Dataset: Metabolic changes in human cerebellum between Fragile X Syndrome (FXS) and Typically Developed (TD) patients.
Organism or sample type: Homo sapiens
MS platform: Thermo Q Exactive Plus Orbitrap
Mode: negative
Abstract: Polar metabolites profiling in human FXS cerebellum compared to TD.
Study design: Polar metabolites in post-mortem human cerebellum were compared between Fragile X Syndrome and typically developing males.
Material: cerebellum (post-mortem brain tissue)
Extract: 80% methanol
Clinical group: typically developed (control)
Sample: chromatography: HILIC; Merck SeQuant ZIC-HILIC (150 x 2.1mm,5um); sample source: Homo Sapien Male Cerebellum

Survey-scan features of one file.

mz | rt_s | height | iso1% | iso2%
133.051 | 344 | 1.3e5 | - | -
82.029 | 344 | 1.3e5 | - | -
124.051 | 344 | 1.2e5 | - | -
257.078 | 344 | 1.1e5 | - | -
175.062 | 344 | 1.1e5 | - | -
178.071 | 344 | 1.0e5 | - | -
82.040 | 344 | 9.9e4 | - | -
125.035 | 344 | 6.3e4 | - | -
173.046 | 344 | 5.9e4 | - | -
161.045 | 344 | 5.7e4 | - | -
225.089 | 344 | 5.6e4 | - | -
184.062 | 344 | 5.5e4 | - | -
177.077 | 344 | 5.5e4 | - | -
111.055 | 344 | 4.7e4 | - | -
112.039 | 344 | 4.7e4 | - | -
139.050 | 344 | 4.6e4 | - | -
97.039 | 344 | 3.8e4 | - | -
229.084 | 344 | 3.5e4 | - | -
335.059 | 344 | 3.4e4 | - | -
126.904 | 344 | 3.1e4 | - | -
111.008 | 344 | 3.1e4 | - | -
243.100 | 344 | 3.0e4 | - | -
230.105 | 344 | 2.9e4 | - | -
110.024 | 344 | 2.9e4 | - | -
411.128 | 344 | 2.9e4 | 24 | -
239.105 | 344 | 2.8e4 | - | -
212.017 | 344 | 2.6e4 | - | -
255.100 | 344 | 2.5e4 | - | -
147.028 | 344 | 2.5e4 | - | -
136.996 | 344 | 2.5e4 | - | -
205.983 | 344 | 2.4e4 | - | -
213.013 | 345 | 2.0e5 | - | -
116.071 | 345 | 1.3e5 | - | -
127.988 | 345 | 4.3e4 | - | -
93.000 | 345 | 3.5e4 | - | -
333.007 | 345 | 3.3e4 | - | -
199.097 | 345 | 2.9e4 | - | -
168.102 | 345 | 2.9e4 | - | -
308.099 | 346 | 3.0e4 | - | -
320.063 | 347 | 6.8e4 | 8 | -
128.041 | 347 | 5.2e4 | - | -
299.069 | 347 | 4.9e4 | - | -
302.052 | 347 | 3.5e4 | - | -
283.069 | 347 | 1.2e5 | 11 | -
246.110 | 347 | 6.8e4 | - | -
245.078 | 348 | 1.5e5 | - | -
203.979 | 348 | 1.3e5 | - | -
230.114 | 348 | 1.2e5 | 9 | -
101.933 | 348 | 6.1e4 | - | -
345.004 | 348 | 5.9e4 | 17 | -
354.108 | 348 | 3.6e4 | 19 | -
142.998 | 348 | 3.0e4 | - | -
265.095 | 348 | 2.7e4 | - | -
267.960 | 348 | 2.6e4 | - | -
247.969 | 350 | 2.2e5 | - | -
101.060 | 350 | 1.5e5 | - | -
115.039 | 350 | 1.4e5 | - | -
221.974 | 350 | 7.7e4 | - | -
118.040 | 350 | 7.4e4 | - | -
133.051 | 350 | 7.3e4 | - | -
132.922 | 350 | 4.5e4 | - | -
353.015 | 350 | 4.3e4 | - | -
223.969 | 350 | 3.6e4 | - | -
187.061 | 350 | 3.5e4 | - | -
188.036 | 350 | 2.6e4 | - | -
98.938 | 350 | 2.5e4 | - | -
239.105 | 350 | 2.4e4 | - | -
319.077 | 350 | 5.1e4 | - | -
241.038 | 350 | 4.1e4 | - | -
267.099 | 350 | 2.8e4 | - | -
146.045 | 351 | 1.1e5 | - | -
265.964 | 351 | 5.8e4 | - | -
116.049 | 351 | 5.3e4 | - | -
173.092 | 351 | 5.0e4 | - | -
259.018 | 351 | 4.4e4 | - | -
330.040 | 351 | 3.3e4 | - | -
408.054 | 351 | 3.1e4 | 16 | 47
133.065 | 351 | 2.6e4 | - | -
277.013 | 351 | 7.4e4 | 15 | 39
414.171 | 351 | 4.9e4 | 23 | -
225.064 | 353 | 1.4e5 | 14 | -
185.056 | 353 | 1.4e5 | - | -
249.055 | 353 | 9.3e4 | - | -
233.021 | 353 | 8.9e4 | - | -
219.992 | 353 | 5.5e4 | - | -
303.008 | 353 | 3.4e4 | - | -
320.993 | 353 | 3.1e4 | 12 | -
96.976 | 353 | 2.9e4 | - | -
429.155 | 353 | 2.8e4 | - | -
265.057 | 353 | 2.6e4 | - | -
187.072 | 354 | 1.7e5 | - | -
91.039 | 354 | 1.5e5 | - | -
284.982 | 354 | 3.4e4 | - | -
177.033 | 354 | 2.8e4 | - | -
343.001 | 354 | 2.8e4 | 13 | -
116.923 | 354 | 2.8e4 | - | -
126.019 | 355 | 1.1e5 | - | -
291.959 | 355 | 1.0e5 | 12 | -
259.003 | 355 | 4.5e4 | - | -
286.998 | 355 | 3.9e4 | 13 | -
236.005 | 355 | 3.7e4 | - | -
196.903 | 355 | 2.9e4 | - | -
151.039 | 355 | 2.6e4 | - | -
183.138 | 355 | 2.5e4 | - | -
171.067 | 357 | 2.1e5 | - | -
157.051 | 357 | 2.1e5 | - | -
144.029 | 357 | 1.9e5 | - | -
134.035 | 357 | 1.9e5 | - | -
130.040 | 357 | 1.9e5 | - | -
148.051 | 357 | 1.9e5 | - | -
91.029 | 357 | 1.8e5 | - | -
159.077 | 357 | 1.8e5 | - | -
120.056 | 357 | 1.6e5 | - | -
122.035 | 357 | 1.6e5 | - | -
90.008 | 357 | 1.5e5 | - | -
150.066 | 357 | 1.5e5 | - | -
186.078 | 357 | 1.5e5 | - | -
159.066 | 357 | 1.4e5 | - | -
118.040 | 357 | 1.4e5 | - | -
133.051 | 357 | 1.4e5 | - | -
175.062 | 357 | 1.3e5 | - | -
136.051 | 357 | 1.3e5 | - | -
123.055 | 357 | 1.2e5 | - | -
105.045 | 357 | 1.2e5 | - | -
189.078 | 357 | 1.2e5 | - | -
124.051 | 357 | 9.4e4 | - | -
198.078 | 357 | 8.9e4 | - | -
162.066 | 357 | 8.7e4 | - | -
144.056 | 357 | 7.6e4 | - | -
177.077 | 357 | 7.3e4 | - | -
199.072 | 357 | 6.5e4 | - | -
201.077 | 357 | 6.1e4 | - | -
190.072 | 357 | 5.7e4 | - | -
173.046 | 357 | 5.5e4 | - | -
108.019 | 357 | 5.2e4 | - | -
225.089 | 357 | 5.1e4 | - | -
111.055 | 357 | 4.3e4 | - | -
230.105 | 357 | 4.2e4 | - | -
125.035 | 357 | 4.1e4 | - | -
151.050 | 357 | 3.7e4 | - | -
243.100 | 357 | 3.7e4 | - | -
214.015 | 357 | 3.4e4 | - | -
255.100 | 357 | 3.2e4 | - | -
224.094 | 357 | 2.9e4 | - | -
229.084 | 357 | 2.6e4 | - | -
242.104 | 357 | 2.5e4 | - | -
120.065 | 358 | 1.2e5 | - | -
121.028 | 361 | 2.2e5 | - | -
248.971 | 361 | 7.9e4 | - | -
231.023 | 361 | 5.2e4 | - | -
116.923 | 361 | 2.8e4 | - | -
245.971 | 363 | 2.1e5 | - | -
209.969 | 363 | 1.8e5 | - | -
87.044 | 363 | 1.3e5 | - | -
121.050 | 363 | 1.2e5 | - | -
116.034 | 363 | 9.6e4 | - | -
220.976 | 363 | 7.6e4 | - | -
203.065 | 363 | 6.4e4 | - | -
367.136 | 363 | 3.9e4 | - | -
264.909 | 363 | 3.1e4 | - | -
347.085 | 363 | 2.9e4 | - | -
99.044 | 363 | 2.7e4 | - | -
197.154 | 363 | 2.6e4 | - | -
272.973 | 363 | 3.9e4 | - | -
224.917 | 364 | 7.0e4 | - | -
79.956 | 364 | 3.0e4 | - | -
125.990 | 364 | 2.6e4 | - | -
346.082 | 364 | 1.9e5 | - | -
90.932 | 366 | 2.0e5 | - | -
288.966 | 366 | 1.3e5 | 12 | -
143.070 | 366 | 1.1e5 | - | -
119.034 | 366 | 7.8e4 | - | -
152.923 | 366 | 3.5e4 | - | -
106.980 | 366 | 2.6e4 | - | -
338.019 | 367 | 1.1e5 | - | -
234.839 | 367 | 5.1e4 | - | -
146.972 | 367 | 4.0e4 | - | -
213.149 | 367 | 3.1e4 | - | -
256.060 | 367 | 3.1e4 | - | -
155.071 | 367 | 2.5e4 | - | -
136.918 | 367 | 2.5e4 | - | -
156.920 | 369 | 3.1e4 | - | -
256.094 | 369 | 3.6e4 | - | -
100.039 | 370 | 6.2e4 | - | -
138.910 | 370 | 4.7e4 | - | -
320.008 | 370 | 3.3e4 | - | -
90.932 | 372 | 2.2e5 | - | -
162.893 | 372 | 1.5e5 | - | -
92.024 | 372 | 1.4e5 | - | -
134.035 | 372 | 1.3e5 | - | -
82.029 | 372 | 1.2e5 | - | -
122.035 | 372 | 1.2e5 | - | -
131.035 | 372 | 1.1e5 | - | -
159.066 | 372 | 9.0e4 | - | -
175.062 | 372 | 8.6e4 | - | -
81.045 | 372 | 8.0e4 | - | -
124.051 | 372 | 7.8e4 | - | -
147.067 | 372 | 6.4e4 | - | -
177.077 | 372 | 6.3e4 | - | -
149.046 | 372 | 6.0e4 | - | -
